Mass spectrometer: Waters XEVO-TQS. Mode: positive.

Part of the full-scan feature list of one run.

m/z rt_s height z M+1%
606.104 282 7.7e6 - -
584.917 282 6.5e6 - -
562.386 288 9.0e6 - -
628.187 288 7.7e6 - -
579.092 288 7.3e6 - -
535.181 288 6.4e6 - -
584.021 291 7.2e6 - -
798.831 294 6.8e6 - -
584.533 297 9.3e6 - -
562.193 297 7.9e6 - -
474.050 297 7.4e6 - -
564.114 301 6.9e6 - -
562.129 304 8.8e6 - -
518.154 307 7.8e6 - -
460.159 307 7.4e6 - -
606.296 310 8.7e6 - -
539.982 310 7.9e6 - -
606.360 310 7.8e6 - -
564.050 310 7.5e6 - -
539.790 310 6.8e6 - -
489.669 313 9.9e6 - -
623.194 313 7.7e6 - -
474.434 313 7.6e6 - -
583.893 313 7.2e6 - -
606.424 316 8.5e6 - -
564.178 316 7.1e6 - -
401.715 316 6.6e6 - -
578.964 320 6.7e6 - -
579.092 323 8.0e6 - -
584.725 323 7.3e6 - -
578.708 326 9.3e6 - -
562.513 326 8.9e6 - -
606.104 326 6.6e6 - -
754.666 329 8.4e6 - -
584.661 329 8.2e6 - -
628.443 329 7.4e6 - -
579.028 329 7.1e6 - -
666.912 329 6.6e6 - -
798.255 332 1.2e7 - -
711.270 332 8.9e6 - -
622.875 332 8.4e6 - -
578.900 332 8.0e6 - -
797.743 332 7.9e6 - -
623.067 332 7.3e6 - -
628.699 332 7.0e6 - -
584.917 332 6.7e6 - -
579.412 332 6.4e6 - -
518.218 335 9.2e6 - -
754.730 335 7.4e6 - -
518.410 339 9.0e6 - -
606.168 339 7.2e6 - -
606.488 342 7.2e6 - -
516.106 342 7.0e6 - -
583.957 342 6.9e6 - -
540.558 345 8.2e6 - -
608.216 345 8.2e6 - -
628.507 345 8.0e6 - -
534.733 345 7.1e6 - -
622.810 345 6.9e6 - -
579.348 345 6.9e6 - -
563.922 345 6.8e6 - -
752.426 345 6.7e6 - -
518.154 348 8.4e6 - -
623.131 348 7.6e6 - -
608.280 348 7.3e6 - -
623.387 351 7.2e6 - -
388.464 361 8.0e6 - -
608.088 361 7.5e6 - -
667.104 361 6.7e6 - -
667.168 361 6.6e6 - -
799.023 364 6.5e6 - -
474.370 367 9.5e6 - -
606.552 367 8.5e6 - -
117.665 367 7.6e6 - -
665.632 367 7.2e6 - -
584.597 367 7.1e6 - -
651.870 367 6.7e6 - -
579.284 367 6.5e6 - -
326.241 370 7.2e6 - -
561.937 370 6.8e6 - -
652.318 370 6.7e6 - -
606.296 373 8.3e6 - -
518.474 377 8.2e6 - -
622.938 380 9.2e6 - -
711.334 380 7.7e6 - -
334.756 380 7.6e6 - -
535.309 380 6.6e6 - -
608.024 386 7.7e6 - -
628.059 389 6.5e6 - -
564.114 392 6.9e6 - -
579.220 399 8.1e6 - -
562.129 399 7.6e6 - -
518.218 399 7.5e6 - -
474.498 399 7.4e6 - -
667.104 399 6.9e6 - -
579.092 399 6.4e6 - -
579.284 402 7.4e6 - -
388.016 402 7.2e6 - -
540.046 405 7.9e6 - -
628.379 408 7.5e6 - -
798.767 408 7.3e6 - -
666.976 408 7.2e6 - -
564.050 408 6.7e6 - -
564.306 411 8.8e6 - -
628.251 411 8.2e6 - -
388.400 411 7.0e6 - -
750.378 414 8.9e6 - -
752.362 414 8.2e6 - -
564.242 414 8.0e6 - -
652.190 414 6.8e6 - -
564.370 414 6.4e6 - -
540.494 418 7.9e6 - -
754.730 418 6.6e6 - -
474.306 418 6.5e6 - -
534.733 421 7.3e6 - -
754.795 421 7.1e6 - -
584.021 424 7.0e6 - -
621.658 427 1.0e7 - -
606.296 427 9.0e6 - -
540.110 427 7.7e6 - -
623.259 427 6.8e6 - -
348.391 433 1.3e8 - -
446.525 433 8.4e6 - -
608.344 433 7.0e6 - -
797.743 433 6.8e6 - -
348.135 437 1.3e8 - -
347.751 437 1.3e8 - -
347.815 437 1.3e8 - -
348.327 437 1.3e8 - -
348.263 437 1.3e8 - -
348.199 437 1.3e8 - -
347.879 437 1.3e8 - -
348.071 437 1.3e8 - -
348.007 437 1.3e8 - -
347.943 437 1.3e8 - -
797.999 437 1.2e7 - -
446.461 437 1.2e7 - -
564.178 437 8.1e6 - -
579.156 437 7.5e6 - -
667.168 437 6.7e6 - -
117.985 440 1.9e7 - -
117.857 440 1.8e7 - -
118.049 440 1.8e7 - -
117.793 440 1.6e7 - -
798.639 440 7.8e6 - -
798.767 440 7.7e6 - -
608.216 443 7.4e6 - -
490.565 448 1.1e7 - -
518.410 452 7.5e6 - -
118.369 455 1.4e7 - -
622.810 455 8.0e6 - -
623.131 455 7.7e6 - -
606.552 455 7.6e6 - -
752.426 455 7.1e6 - -
520.138 455 6.7e6 - -
401.715 455 6.5e6 - -
606.296 458 7.2e6 - -
358.377 464 7.3e6 - -
358.057 464 7.1e6 - -
430.137 467 9.3e6 - -
607.960 467 7.4e6 - -
118.305 470 1.9e7 - -
445.757 470 1.1e7 - -
606.168 470 8.4e6 - -
518.218 470 7.3e6 - -
608.280 474 6.6e6 - -
117.921 482 1.7e7 - -
117.729 482 1.4e7 - -
496.198 485 7.3e6 - -
150.060 489 2.6e7 - -
149.996 489 2.5e7 - -
149.612 489 1.0e7 - -
117.665 489 1.0e7 - -
507.784 492 1.1e8 - -
507.976 492 1.1e8 - -
507.848 492 1.1e8 - -
507.912 492 1.1e8 - -
507.656 492 1.1e8 - -
507.720 492 1.1e8 - -
507.592 492 1.0e8 - -
507.528 492 1.0e8 - -
508.040 492 9.8e7 - -
508.104 492 9.5e7 - -
507.464 492 9.2e7 - -
507.400 492 8.3e7 - -
508.168 492 7.6e7 - -
508.232 492 6.0e7 - -
507.336 492 5.7e7 - -
508.296 492 4.3e7 - -
508.360 492 3.0e7 - -
508.424 492 2.1e7 - -
508.616 492 2.1e7 - -
529.996 492 2.0e7 - -
508.488 492 2.0e7 - -
118.241 492 2.0e7 - -
529.484 492 1.9e7 - -
508.552 492 1.9e7 - -
529.676 492 1.9e7 - -
508.873 492 1.8e7 - -
508.680 492 1.8e7 - -
529.804 492 1.7e7 - -
529.548 492 1.7e7 - -
529.612 492 1.7e7 - -
529.932 492 1.6e7 - -
508.808 492 1.6e7 - -
508.937 492 1.4e7 - -
509.065 492 1.4e7 - -
509.001 492 1.4e7 - -
529.420 492 1.4e7 - -
530.124 492 1.4e7 - -
508.744 492 1.3e7 - -
509.129 492 1.3e7 - -
530.188 492 1.2e7 - -
530.252 492 1.1e7 - -
540.174 492 7.1e6 - -
507.272 495 2.1e7 - -
118.113 495 2.1e7 - -
118.177 495 2.0e7 - -
529.868 495 1.8e7 - -
529.740 495 1.7e7 - -
530.060 495 1.4e7 - -
529.356 495 1.2e7 - -
651.998 495 7.1e6 - -
150.189 498 2.4e7 - -
149.740 498 1.9e7 - -
563.986 498 7.7e6 - -
578.964 498 7.6e6 - -
118.433 498 7.5e6 - -
136.168 498 6.7e6 - -
666.848 504 7.3e6 - -
665.632 504 7.2e6 - -
401.715 504 7.0e6 - -
520.267 504 6.8e6 - -
667.168 504 6.7e6 - -
797.871 507 9.8e6 - -
711.334 507 7.8e6 - -
496.262 507 6.7e6 - -
579.284 507 6.5e6 - -
150.125 510 2.5e7 - -
150.317 510 2.2e7 - -
149.676 510 1.7e7 - -
607.896 510 8.5e6 - -
666.784 510 8.4e6 - -
628.315 510 8.3e6 - -
652.318 510 7.9e6 - -
798.767 510 7.5e6 - -
564.242 510 7.4e6 - -
564.114 510 7.1e6 - -
628.379 510 7.1e6 - -
667.040 510 7.0e6 - -
149.932 513 2.5e7 - -
150.381 513 1.9e7 - -
445.693 513 9.4e6 - -
562.513 513 8.5e6 - -
652.126 513 7.8e6 - -
579.028 513 7.7e6 - -
564.370 513 7.0e6 - -
754.858 513 6.5e6 - -
578.836 516 9.6e6 - -
606.232 516 7.6e6 - -
628.251 516 7.1e6 - -
623.323 516 6.9e6 - -
579.348 516 6.9e6 - -
754.795 516 6.9e6 - -
535.309 516 6.5e6 - -
666.976 519 7.5e6 - -
623.387 519 7.2e6 - -
652.190 519 6.8e6 - -
606.552 519 6.6e6 - -
562.193 523 1.0e7 - -
564.050 523 9.2e6 - -
754.602 523 9.1e6 - -
753.706 523 7.9e6 - -
474.242 523 7.0e6 - -
623.002 526 8.9e6 - -
540.366 526 8.2e6 - -
606.488 526 7.8e6 - -
579.476 526 6.9e6 - -
578.772 529 8.5e6 - -
562.321 529 8.3e6 - -
518.346 529 7.7e6 - -
579.412 529 7.4e6 - -
711.398 529 7.2e6 - -
539.854 529 7.1e6 - -
534.861 529 7.0e6 - -
608.152 529 6.9e6 - -
622.746 532 9.6e6 - -
562.257 532 8.5e6 - -
540.494 532 8.2e6 - -
842.355 532 7.5e6 - -
534.797 532 7.4e6 - -
608.024 532 6.8e6 - -
149.804 535 2.5e7 - -
149.868 535 2.4e7 - -
150.445 535 1.0e7 - -
533.645 535 9.4e6 - -
606.360 535 7.3e6 - -
534.989 535 6.9e6 - -
752.490 535 6.8e6 - -
534.733 535 6.8e6 - -
150.253 538 2.4e7 - -
136.040 538 7.8e6 - -
754.730 542 7.7e6 - -
622.875 542 7.5e6 - -
135.975 548 6.6e6 - -
584.597 551 7.6e6 - -
683.810 560 2.5e7 - -
683.938 560 2.4e7 - -
683.874 560 2.4e7 - -
684.195 560 2.3e7 - -
683.746 560 2.3e7 - -
684.002 560 2.3e7 - -
684.258 560 2.3e7 - -
684.130 560 2.2e7 - -
684.066 560 2.2e7 - -
683.682 560 2.1e7 - -
684.322 560 2.1e7 - -
684.450 560 2.0e7 - -
684.387 560 2.0e7 - -
684.899 560 2.0e7 - -
683.618 560 1.9e7 - -
684.771 560 1.8e7 - -
684.706 560 1.8e7 - -
684.579 560 1.8e7 - -
683.554 560 1.8e7 - -
684.643 560 1.7e7 - -
684.514 560 1.7e7 - -
685.027 560 1.6e7 - -
684.963 560 1.6e7 - -
685.091 560 1.6e7 - -
686.051 560 1.6e7 - -
685.155 560 1.6e7 - -
684.835 560 1.5e7 - -
685.283 560 1.5e7 - -
685.859 560 1.4e7 - -
685.667 560 1.4e7 - -
685.731 560 1.4e7 - -
685.219 560 1.3e7 - -
683.490 560 1.3e7 - -
685.603 560 1.3e7 - -
685.347 560 1.3e7 - -
685.475 560 1.3e7 - -
685.923 560 1.2e7 - -
685.987 560 1.2e7 - -
686.115 560 1.2e7 - -
686.179 560 1.2e7 - -
685.539 560 1.1e7 - -
685.795 560 1.1e7 - -
685.411 560 1.1e7 - -
686.243 560 1.1e7 - -
686.307 560 1.0e7 - -
683.426 560 9.5e6 - -
757.867 567 3.0e7 - -
757.931 567 2.8e7 - -
757.803 567 2.8e7 - -
758.059 567 2.7e7 - -
758.123 567 2.6e7 - -
757.995 567 2.5e7 - -
758.507 567 2.5e7 - -
757.739 567 2.5e7 - -
758.315 567 2.4e7 - -
758.251 567 2.4e7 - -
758.187 567 2.4e7 - -
757.675 567 2.3e7 - -
758.763 567 2.3e7 - -
757.611 567 2.3e7 - -
758.379 567 2.1e7 - -
759.083 567 2.1e7 - -
757.547 567 2.1e7 - -
758.443 567 2.0e7 - -
758.827 567 2.0e7 - -
759.723 567 2.0e7 - -
758.891 567 2.0e7 - -
758.955 567 2.0e7 - -
759.275 567 1.9e7 - -
759.019 567 1.9e7 - -
760.043 567 1.9e7 - -
758.635 567 1.9e7 - -
759.467 567 1.9e7 - -
759.915 567 1.8e7 - -
759.403 567 1.8e7 - -
759.851 567 1.7e7 - -
759.147 567 1.7e7 - -
759.211 567 1.7e7 - -
760.171 567 1.7e7 - -
759.531 567 1.7e7 - -
759.979 567 1.7e7 - -
759.339 567 1.7e7 - -
760.107 567 1.7e7 - -
759.787 567 1.6e7 - -
760.299 567 1.6e7 - -
757.483 567 1.5e7 - -
760.235 567 1.5e7 - -
760.491 567 1.5e7 - -
760.427 567 1.4e7 - -
760.363 567 1.4e7 - -
516.682 567 1.3e7 - -
760.747 567 1.1e7 - -
798.703 567 1.0e7 - -
760.811 567 1.0e7 - -
